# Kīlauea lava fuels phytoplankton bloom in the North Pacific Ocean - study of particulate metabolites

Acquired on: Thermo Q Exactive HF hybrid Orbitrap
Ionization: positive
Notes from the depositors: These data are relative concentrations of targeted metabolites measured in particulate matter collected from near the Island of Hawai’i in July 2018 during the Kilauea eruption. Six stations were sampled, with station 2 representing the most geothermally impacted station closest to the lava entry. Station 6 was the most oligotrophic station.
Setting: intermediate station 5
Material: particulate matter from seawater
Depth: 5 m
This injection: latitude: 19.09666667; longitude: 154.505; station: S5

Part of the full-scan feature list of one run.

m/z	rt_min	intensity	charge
160.023	2.34	7.7e4	-
135.081	2.34	3.7e4	-
135.970	2.34	3.5e4	-
188.563	2.35	1.6e5	-
180.575	2.35	8.7e4	-
199.169	2.35	5.7e4	-
260.151	2.35	4.5e4	-
112.018	2.35	2.6e5	-
174.070	2.35	1.6e5	-
255.011	2.35	1.1e5	-
172.977	2.35	8.7e4	-
92.523	2.35	8.1e4	-
228.105	2.35	7.1e4	-
111.522	2.35	6.1e4	-
174.977	2.35	5.2e4	-
90.507	2.35	4.8e4	-
126.103	2.35	4.7e4	-
317.091	2.35	4.7e4	-
191.978	2.35	4.3e4	-
150.996	2.35	3.9e4	-
195.102	2.35	3.9e4	-
303.884	2.36	2.3e5	-
222.603	2.36	1.0e5	-
183.988	2.36	7.5e4	-
214.064	2.36	6.9e4	-
100.033	2.36	5.3e4	-
161.096	2.36	4.1e4	-
163.117	2.36	3.8e4	-
134.093	2.36	3.8e5	1
217.089	2.36	1.9e5	-
132.004	2.36	1.1e5	-
141.984	2.36	1.0e5	-
378.215	2.36	9.5e4	-
181.127	2.36	9.1e4	-
160.023	2.36	8.2e4	-
117.067	2.36	7.5e4	-
148.522	2.36	6.8e4	-
142.996	2.36	6.1e4	-
220.051	2.36	5.8e4	-
263.926	2.36	4.3e4	-
119.070	2.36	4.3e4	-
93.070	2.36	3.4e4	-
200.972	2.37	1.7e5	-
121.095	2.37	1.7e5	-
146.092	2.37	1.4e5	-
147.642	2.37	1.2e5	-
148.572	2.37	1.2e5	-
133.086	2.37	9.6e4	-
119.080	2.37	6.2e4	-
132.078	2.37	5.6e4	-
173.959	2.37	5.5e4	-
213.284	2.37	5.5e4	-
119.072	2.37	5.5e4	-
163.120	2.37	5.4e4	-
273.127	2.37	4.9e4	-
187.114	2.37	4.1e4	-
94.074	2.37	3.7e4	-
274.122	2.37	3.3e4	-
94.546	2.37	1.9e5	-
118.073	2.37	1.3e5	-
298.042	2.37	4.1e4	-
127.982	2.37	3.9e4	-
220.934	2.37	3.4e4	-
146.093	2.38	2.9e5	-
156.991	2.38	2.7e5	-
91.028	2.38	1.2e5	-
154.967	2.38	4.2e4	-
103.051	2.38	4.2e4	-
157.122	2.38	3.6e4	-
152.947	2.38	3.3e4	-
156.966	2.38	1.3e5	-
200.991	2.38	7.5e4	-
189.060	2.38	5.9e4	-
180.573	2.38	5.3e4	-
126.041	2.38	3.8e4	-
159.030	2.39	1.2e5	-
214.900	2.39	5.4e4	-
181.988	2.39	5.2e4	-
176.952	2.39	4.7e4	-
103.032	2.39	4.0e4	-
142.123	2.39	1.7e5	-
354.033	2.39	1.0e5	-
197.097	2.39	7.0e4	-
316.053	2.39	5.9e4	-
205.191	2.39	5.9e4	-
264.047	2.39	3.6e4	-
160.133	2.40	3.4e5	-
102.013	2.40	1.5e5	-
126.972	2.40	1.5e5	-
151.091	2.40	8.8e4	-
182.115	2.40	8.2e4	-
111.522	2.40	6.2e4	-
159.011	2.40	5.7e4	-
172.996	2.40	4.6e4	-
238.067	2.40	3.9e4	-
112.520	2.40	3.5e4	-
176.954	2.40	3.4e4	-
117.960	2.41	9.7e4	-
160.023	2.41	8.5e4	-
222.605	2.41	6.3e4	-
228.924	2.41	3.6e4	-
181.122	2.41	3.3e4	-
197.048	2.41	3.3e4	-
99.014	2.41	7.7e4	-
184.540	2.41	5.5e4	-
169.564	2.41	3.8e4	-
158.154	2.41	3.6e4	-
176.927	2.41	3.5e4	-
124.087	2.41	3.4e4	-
252.046	2.42	4.0e4	-
209.154	2.42	3.6e4	-
161.970	2.42	3.3e4	-
142.054	2.42	5.5e4	-
101.053	2.42	3.8e4	-
272.961	2.42	3.4e4	-
111.522	2.43	4.6e4	-
295.165	2.44	3.8e4	-
278.890	2.45	3.8e4	-
280.993	2.45	3.7e4	-
190.072	2.45	2.1e5	-
195.993	2.45	1.5e5	-
125.964	2.45	7.3e4	-
166.991	2.45	5.1e4	-
172.996	2.45	3.9e4	-
99.513	2.46	2.6e5	-
184.986	2.46	1.9e5	-
126.956	2.46	4.2e4	-
178.991	2.47	1.2e5	-
94.546	2.47	1.8e5	-
247.144	2.47	1.6e5	1
184.486	2.47	3.7e4	-
141.984	2.48	1.1e5	-
265.155	2.48	4.6e4	-
188.071	2.48	3.7e4	-
111.522	2.48	5.3e4	-
149.956	2.48	3.9e4	-
99.014	2.49	8.3e4	-
112.967	2.49	7.9e4	-
140.996	2.49	3.5e4	-
115.964	2.50	2.6e5	-
180.575	2.50	6.2e4	-
293.855	2.50	3.4e4	-
114.498	2.50	3.3e4	-
103.032	2.50	4.1e4	-
130.008	2.51	3.9e5	-
94.546	2.51	1.9e5	-
214.253	2.51	3.9e4	-
111.021	2.52	5.8e5	-
133.975	2.52	7.8e4	-
90.507	2.52	4.0e4	-
172.996	2.53	4.2e4	-
213.925	2.53	4.1e4	-
224.012	2.53	3.4e4	-
152.057	2.53	9.2e4	-
216.095	2.54	1.5e5	-
111.522	2.54	5.0e4	-
187.144	2.54	3.9e4	-
99.014	2.55	6.9e4	-
151.979	2.55	4.1e4	-
295.157	2.55	4.0e4	-
168.025	2.57	3.4e4	-
172.996	2.57	4.2e4	-
173.957	2.58	3.3e4	-
94.546	2.59	1.8e5	-
258.042	2.59	7.4e4	-
232.103	2.59	4.6e4	-
171.959	2.59	3.5e4	-
230.106	2.60	1.3e5	-
179.131	2.60	1.2e5	-
245.186	2.60	7.1e4	-
256.044	2.60	7.1e4	-
99.014	2.60	7.1e4	-
155.975	2.60	5.3e4	-
274.055	2.60	3.4e4	-
212.095	2.60	1.1e5	-
295.165	2.60	4.1e4	-
213.077	2.60	3.8e4	-
111.522	2.61	4.8e4	-
229.072	2.61	4.7e4	-
172.996	2.61	4.1e4	-
161.096	2.61	3.4e4	-
191.031	2.61	7.4e4	-
206.067	2.64	1.1e5	-
191.927	2.65	3.4e4	-
136.076	2.65	3.4e4	-
111.522	2.66	4.8e4	-
172.996	2.66	4.0e4	-
94.547	2.66	1.8e5	-
99.014	2.66	7.1e4	-
180.575	2.67	3.4e4	-
111.522	2.69	4.6e4	-
222.605	2.70	4.3e4	-
141.984	2.71	8.5e4	-
172.995	2.71	4.1e4	-
94.546	2.72	1.5e5	-
180.574	2.73	4.7e4	-
111.522	2.73	4.1e4	-
172.996	2.75	4.7e4	-
171.101	2.75	4.0e4	-
216.095	2.76	1.4e5	-
111.522	2.76	4.2e4	-
228.069	2.78	3.5e5	-
94.546	2.78	1.4e5	-
180.574	2.78	5.3e4	-
409.183	2.79	3.9e4	-
111.522	2.79	6.3e4	-
393.209	2.80	4.7e5	1
371.228	2.80	4.2e5	1
416.285	2.80	2.6e5	1
214.064	2.80	5.0e4	-
245.095	2.80	3.3e4	-
94.546	2.80	1.7e5	-
141.983	2.80	7.3e4	-
180.574	2.80	4.8e4	-
114.498	2.81	3.7e4	-
110.522	2.81	1.6e5	-
183.988	2.82	5.9e4	-
111.522	2.83	5.8e4	-
448.275	2.84	6.4e4	-
171.100	2.84	3.7e4	-
150.014	2.84	4.5e5	-
216.096	2.86	1.4e5	-
160.023	2.86	6.9e4	-
214.900	2.86	3.8e4	-
109.042	2.86	3.5e4	-
213.284	2.87	3.9e4	-
432.223	2.88	7.6e4	1
173.960	2.88	3.6e4	-
94.546	2.89	1.6e5	-
141.984	2.89	7.1e4	-
148.018	2.90	3.6e5	-
402.233	2.90	1.7e5	1
329.134	2.90	5.0e4	-
209.115	2.90	3.8e4	-
146.093	2.90	3.6e4	-
163.075	2.90	3.3e4	-
171.101	2.91	4.1e4	-
169.122	2.91	1.2e5	-
111.522	2.92	4.5e4	-
176.927	2.92	3.4e4	-
180.575	2.93	5.6e4	-
127.112	2.94	4.4e4	-
134.063	2.94	3.7e4	-
99.014	2.94	6.9e4	-
94.547	2.95	1.4e5	-
149.956	2.96	3.7e4	-
180.575	2.98	3.7e4	-
163.133	2.98	1.2e5	-
216.095	2.98	1.1e5	-
185.115	2.98	1.0e5	-
141.983	2.98	6.6e4	-
153.127	2.99	4.1e4	-
98.985	2.99	6.7e4	-
94.546	3.00	1.5e5	-
190.032	3.00	7.0e4	-
325.176	3.01	3.0e5	1
180.575	3.01	4.9e4	-
214.064	3.01	4.5e4	-
122.019	3.01	4.3e5	-
111.522	3.02	3.7e4	-
141.983	3.03	6.8e4	-
111.021	3.03	4.7e5	-
213.284	3.03	4.3e4	-
214.900	3.03	4.3e4	-
216.096	3.04	1.4e5	-
180.574	3.04	4.1e4	-
416.213	3.04	1.2e5	-
197.095	3.05	7.6e4	-
214.115	3.05	4.8e4	-
94.546	3.05	1.3e5	-
151.091	3.05	8.2e4	-
160.023	3.06	7.5e4	-
180.575	3.06	4.7e4	-
199.997	3.06	4.2e4	-
172.995	3.06	3.3e4	-
151.091	3.07	1.1e5	-
150.085	3.08	5.0e5	-
197.097	3.08	1.2e5	-
219.079	3.08	4.4e4	-
99.014	3.08	7.3e4	-
178.080	3.08	4.6e4	-
111.522	3.08	3.8e4	-
196.091	3.09	4.6e5	-
216.095	3.09	1.5e5	-
218.073	3.09	1.3e5	-
99.532	3.09	4.4e5	-
141.983	3.09	7.3e4	-
222.604	3.09	4.6e4	-
101.053	3.12	4.3e4	-
172.996	3.13	3.8e4	-
388.197	3.13	3.3e4	-
214.064	3.16	4.8e4	-
189.060	3.16	4.4e4	-
99.014	3.16	7.5e4	-
141.984	3.16	6.3e4	-
172.996	3.16	5.1e4	-
111.522	3.16	3.4e4	-
255.944	3.18	5.7e4	-
214.115	3.18	4.7e4	-
180.575	3.19	5.5e4	-
439.101	3.19	4.7e4	-
183.102	3.21	3.8e4	-
141.983	3.22	5.7e4	-
94.546	3.24	1.4e5	-
113.017	3.24	3.5e4	-
171.101	3.25	3.3e4	-
111.522	3.26	4.3e4	-
141.983	3.27	6.1e4	-
94.546	3.28	1.5e5	-
214.063	3.28	4.4e4	-
204.123	3.28	3.3e4	-
120.024	3.30	8.0e5	-
334.140	3.30	6.8e4	-
94.546	3.31	1.5e5	-
183.989	3.32	5.7e4	-
120.024	3.34	8.4e5	-
188.563	3.34	1.1e5	-
99.014	3.35	6.0e4	-
195.088	3.35	4.3e4	-
141.983	3.36	6.2e4	-
111.522	3.37	5.4e4	-
180.574	3.37	3.8e4	-
216.096	3.39	1.2e5	-
94.546	3.41	1.5e5	-
185.117	3.41	3.3e4	-
120.024	3.41	8.2e5	-
374.221	3.41	4.3e4	-
103.051	3.41	3.4e4	-
214.063	3.42	4.1e4	-
95.546	3.42	3.9e4	-
180.575	3.43	4.4e4	-
120.024	3.44	7.9e5	-
124.041	3.44	3.5e5	-
167.027	3.44	5.0e4	-
111.522	3.44	5.0e4	-
111.522	3.46	4.9e4	-
94.546	3.48	1.7e5	-
416.228	3.48	1.3e5	1
180.574	3.48	3.6e4	-
111.522	3.50	4.7e4	-
172.996	3.50	3.7e4	-
216.096	3.51	1.2e5	-
180.574	3.52	3.7e4	-
214.115	3.52	4.1e4	-
111.522	3.54	4.3e4	-
433.531	3.54	4.2e4	-
418.553	3.55	4.5e4	-
135.044	3.56	4.3e4	-
120.024	3.56	7.2e5	1
273.167	3.57	4.6e4	-
159.006	3.57	3.6e4	-
163.039	3.58	1.1e5	-
433.029	3.58	1.3e5	-
180.575	3.58	4.6e4	-
120.024	3.60	7.4e5	-
222.605	3.61	4.0e4	-
254.070	3.62	5.6e4	-
415.254	3.63	3.0e5	1
94.546	3.63	1.7e5	-
214.064	3.63	3.9e4	-
437.236	3.63	2.4e5	1
176.013	3.63	2.1e5	-
460.312	3.63	1.8e5	1
111.522	3.63	4.8e4	-
372.202	3.64	5.5e4	-
222.603	3.64	4.8e4	-
124.041	3.65	3.7e5	-
111.522	3.65	4.6e4	-
120.024	3.66	7.0e5	-
492.302	3.66	4.9e4	-
180.575	3.66	3.7e4	-
99.014	3.67	6.2e4	-
120.024	3.68	6.5e5	-
241.105	3.68	3.9e4	-
124.041	3.70	3.1e5	-
206.045	3.70	1.4e5	-
111.021	3.72	5.2e5	-
127.967	3.72	3.5e4	-
120.024	3.72	6.9e5	-
446.260	3.72	1.9e5	1
239.089	3.74	2.9e5	1
217.107	3.75	7.1e5	1
173.081	3.75	1.5e5	-
234.134	3.75	1.4e5	-
262.165	3.75	1.3e5	-
279.170	3.76	3.3e4	-
120.024	3.76	6.6e5	-
157.086	3.76	4.2e4	-
94.546	3.77	2.0e5	-
180.575	3.77	3.3e4	-
124.041	3.78	3.2e5	1
111.522	3.78	4.5e4	-
214.115	3.78	3.7e4	-
188.563	3.79	1.4e5	-
111.538	3.79	3.4e4	-
193.063	3.79	3.3e4	-
99.014	3.80	7.0e4	-
124.041	3.81	3.4e5	-
141.983	3.81	6.3e4	-
120.024	3.81	6.7e5	-
